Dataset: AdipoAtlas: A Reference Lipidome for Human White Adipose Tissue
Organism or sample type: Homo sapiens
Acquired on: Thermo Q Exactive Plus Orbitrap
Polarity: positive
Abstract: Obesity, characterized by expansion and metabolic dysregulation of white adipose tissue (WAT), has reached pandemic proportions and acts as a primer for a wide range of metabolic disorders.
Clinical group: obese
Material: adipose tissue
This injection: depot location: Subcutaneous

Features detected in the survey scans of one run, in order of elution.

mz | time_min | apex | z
196.156 | 12.50 | 3.9e5 | -
154.117 | 12.50 | 3.0e5 | -
193.145 | 12.50 | 2.9e5 | -
276.196 | 12.52 | 2.6e5 | -
214.085 | 12.64 | 5.3e5 | -
218.140 | 12.67 | 4.2e5 | -
152.101 | 12.67 | 3.2e5 | -
276.196 | 12.69 | 3.0e5 | -
214.096 | 12.72 | 3.8e5 | -
214.085 | 12.73 | 5.2e5 | -
223.097 | 12.77 | 5.8e5 | -
151.097 | 12.79 | 3.0e5 | -
214.109 | 12.81 | 3.0e5 | -
210.059 | 12.83 | 1.1e6 | -
214.085 | 12.84 | 4.1e5 | -
270.146 | 12.85 | 3.0e5 | -
214.085 | 12.90 | 4.8e5 | -
214.095 | 12.94 | 3.5e5 | -
194.104 | 12.96 | 3.7e5 | -
276.196 | 12.96 | 2.4e5 | -
214.095 | 13.02 | 4.4e5 | -
190.109 | 13.05 | 1.8e6 | -
175.098 | 13.05 | 7.8e5 | -
231.136 | 13.05 | 7.7e5 | -
229.120 | 13.05 | 5.9e5 | -
203.104 | 13.05 | 3.9e5 | -
164.101 | 13.05 | 3.5e5 | -
152.101 | 13.05 | 3.4e5 | -
200.093 | 13.05 | 3.1e5 | -
277.201 | 13.05 | 3.1e5 | -
244.131 | 13.05 | 2.8e5 | -
272.162 | 13.05 | 2.7e5 | -
162.103 | 13.05 | 2.5e5 | -
197.104 | 13.05 | 2.4e5 | -
241.120 | 13.05 | 2.3e5 | -
214.084 | 13.07 | 4.5e5 | -
171.149 | 13.09 | 7.6e5 | -
276.196 | 13.09 | 2.5e5 | -
214.096 | 13.15 | 3.3e5 | -
214.095 | 13.16 | 4.5e5 | -
156.077 | 13.19 | 1.5e6 | -
179.093 | 13.19 | 1.2e6 | -
153.077 | 13.19 | 9.4e5 | -
167.129 | 13.20 | 2.3e6 | -
194.140 | 13.20 | 1.5e6 | 1
155.129 | 13.20 | 1.3e6 | 1
180.125 | 13.20 | 1.3e6 | -
177.114 | 13.20 | 1.3e6 | -
179.129 | 13.20 | 1.1e6 | -
152.118 | 13.20 | 1.1e6 | -
165.077 | 13.20 | 9.9e5 | -
202.109 | 13.20 | 9.3e5 | 1
154.098 | 13.20 | 8.4e5 | -
169.145 | 13.20 | 8.4e5 | -
181.109 | 13.20 | 8.0e5 | -
181.145 | 13.20 | 7.9e5 | -
208.156 | 13.20 | 6.4e5 | -
216.125 | 13.20 | 5.5e5 | -
183.124 | 13.20 | 5.3e5 | -
221.151 | 13.20 | 5.3e5 | -
196.156 | 13.20 | 5.0e5 | -
208.120 | 13.20 | 5.0e5 | -
154.134 | 13.20 | 5.0e5 | -
191.129 | 13.20 | 4.9e5 | -
150.103 | 13.20 | 4.9e5 | -
189.114 | 13.20 | 4.6e5 | -
156.113 | 13.20 | 3.9e5 | -
193.145 | 13.20 | 3.9e5 | -
166.098 | 13.20 | 3.8e5 | -
155.093 | 13.20 | 3.6e5 | -
247.167 | 13.20 | 3.5e5 | -
168.113 | 13.20 | 3.4e5 | -
164.118 | 13.20 | 3.4e5 | -
166.134 | 13.20 | 3.1e5 | -
222.135 | 13.20 | 3.0e5 | -
222.172 | 13.20 | 2.6e5 | -
196.120 | 13.20 | 2.5e5 | -
193.128 | 13.20 | 2.5e5 | -
204.088 | 13.20 | 2.4e5 | -
218.104 | 13.20 | 2.4e5 | -
182.140 | 13.20 | 2.3e5 | -
185.104 | 13.20 | 2.3e5 | -
207.136 | 13.20 | 2.3e5 | -
158.154 | 13.22 | 1.6e6 | -
214.109 | 13.25 | 2.3e5 | -
214.085 | 13.30 | 4.9e5 | -
276.196 | 13.38 | 2.8e5 | -
158.093 | 13.44 | 5.2e5 | -
220.156 | 13.44 | 4.1e5 | -
214.085 | 13.49 | 4.5e5 | -
276.196 | 13.49 | 2.4e5 | -
176.093 | 13.59 | 1.5e6 | -
161.082 | 13.59 | 1.1e6 | -
167.093 | 13.59 | 1.0e6 | 1
188.093 | 13.59 | 7.2e5 | 1
164.093 | 13.59 | 6.2e5 | -
206.104 | 13.59 | 5.6e5 | -
243.136 | 13.59 | 4.4e5 | -
152.101 | 13.59 | 3.9e5 | 1
233.115 | 13.59 | 2.6e5 | -
206.140 | 13.60 | 1.2e6 | -
169.109 | 13.60 | 1.2e6 | -
219.135 | 13.60 | 9.6e5 | -
233.151 | 13.60 | 8.1e5 | 1
258.146 | 13.60 | 4.3e5 | -
235.167 | 13.60 | 3.9e5 | -
166.109 | 13.60 | 3.8e5 | -
195.124 | 13.60 | 3.4e5 | -
260.162 | 13.60 | 3.1e5 | -
166.134 | 13.60 | 2.9e5 | -
210.135 | 13.60 | 2.8e5 | -
193.145 | 13.60 | 2.6e5 | -
274.178 | 13.60 | 2.3e5 | -
171.124 | 13.60 | 2.3e5 | -
249.146 | 13.60 | 2.3e5 | -
175.985 | 13.79 | 2.8e6 | -
214.095 | 13.82 | 4.1e5 | -
153.114 | 13.84 | 2.4e6 | -
214.085 | 13.85 | 5.1e5 | -
165.114 | 13.88 | 1.8e6 | -
223.097 | 13.92 | 5.3e5 | -
228.069 | 13.92 | 5.7e5 | -
169.086 | 13.94 | 2.5e5 | -
158.978 | 13.95 | 6.3e5 | -
152.101 | 13.96 | 2.4e5 | -
214.084 | 13.97 | 5.5e5 | -
165.114 | 14.04 | 1.9e6 | -
152.101 | 14.04 | 2.6e5 | -
214.084 | 14.05 | 6.0e5 | -
206.140 | 14.07 | 5.3e5 | -
214.095 | 14.08 | 3.9e5 | -
218.010 | 14.09 | 2.7e5 | -
198.997 | 14.09 | 2.4e5 | -
162.113 | 14.12 | 1.1e6 | -
165.114 | 14.16 | 1.8e6 | -
204.125 | 14.16 | 6.9e5 | -
206.140 | 14.16 | 5.0e5 | -
162.969 | 14.18 | 1.3e6 | -
214.085 | 14.19 | 5.5e5 | -
214.095 | 14.19 | 5.3e5 | -
165.114 | 14.23 | 1.4e6 | -
218.010 | 14.23 | 2.5e5 | -
187.004 | 14.26 | 3.0e5 | -
214.085 | 14.27 | 5.1e5 | -
223.097 | 14.28 | 5.8e5 | -
165.114 | 14.30 | 1.9e6 | -
162.113 | 14.31 | 1.0e6 | -
206.140 | 14.31 | 5.5e5 | -
220.156 | 14.31 | 2.3e5 | -
183.062 | 14.35 | 2.0e6 | -
171.149 | 14.35 | 7.5e5 | -
198.997 | 14.36 | 2.7e5 | -
165.114 | 14.37 | 1.3e6 | -
214.095 | 14.40 | 4.1e5 | -
177.981 | 14.41 | 2.3e6 | -
176.023 | 14.41 | 1.2e6 | -
165.114 | 14.44 | 1.6e6 | -
214.085 | 14.47 | 5.4e5 | -
165.114 | 14.48 | 1.5e6 | -
218.010 | 14.53 | 3.2e5 | -
232.120 | 14.54 | 4.2e5 | -
176.983 | 14.55 | 8.1e5 | -
199.039 | 14.56 | 2.8e6 | -
162.969 | 14.58 | 1.3e6 | -
158.973 | 14.60 | 2.1e6 | -
153.114 | 14.62 | 2.5e6 | -
165.114 | 14.62 | 1.9e6 | 1
179.129 | 14.62 | 5.6e5 | -
202.109 | 14.62 | 4.9e5 | -
155.129 | 14.62 | 4.9e5 | -
214.095 | 14.62 | 4.3e5 | -
169.145 | 14.62 | 3.4e5 | -
191.129 | 14.62 | 2.5e5 | -
152.101 | 14.63 | 2.7e5 | -
198.997 | 14.64 | 2.6e5 | -
214.096 | 14.67 | 4.5e5 | -
206.140 | 14.67 | 3.6e5 | -
160.023 | 14.67 | 2.8e5 | -
223.097 | 14.70 | 5.6e5 | -
218.010 | 14.71 | 2.6e5 | -
206.140 | 14.74 | 5.3e5 | -
216.125 | 14.74 | 3.3e5 | -
158.978 | 14.75 | 9.5e5 | -
165.114 | 14.76 | 1.7e6 | -
228.069 | 14.81 | 4.9e5 | -
165.114 | 14.81 | 1.7e6 | -
206.140 | 14.81 | 4.8e5 | -
183.062 | 14.83 | 2.2e6 | -
158.154 | 14.84 | 1.5e6 | -
165.114 | 14.85 | 1.6e6 | -
206.140 | 14.85 | 4.8e5 | -
169.145 | 14.85 | 3.1e5 | -
218.010 | 14.87 | 2.7e5 | -
177.981 | 14.88 | 2.3e6 | -
214.085 | 14.92 | 5.7e5 | -
206.140 | 14.94 | 4.3e5 | -
199.039 | 14.95 | 2.7e6 | -
162.969 | 14.97 | 1.4e6 | -
218.010 | 14.97 | 2.7e5 | -
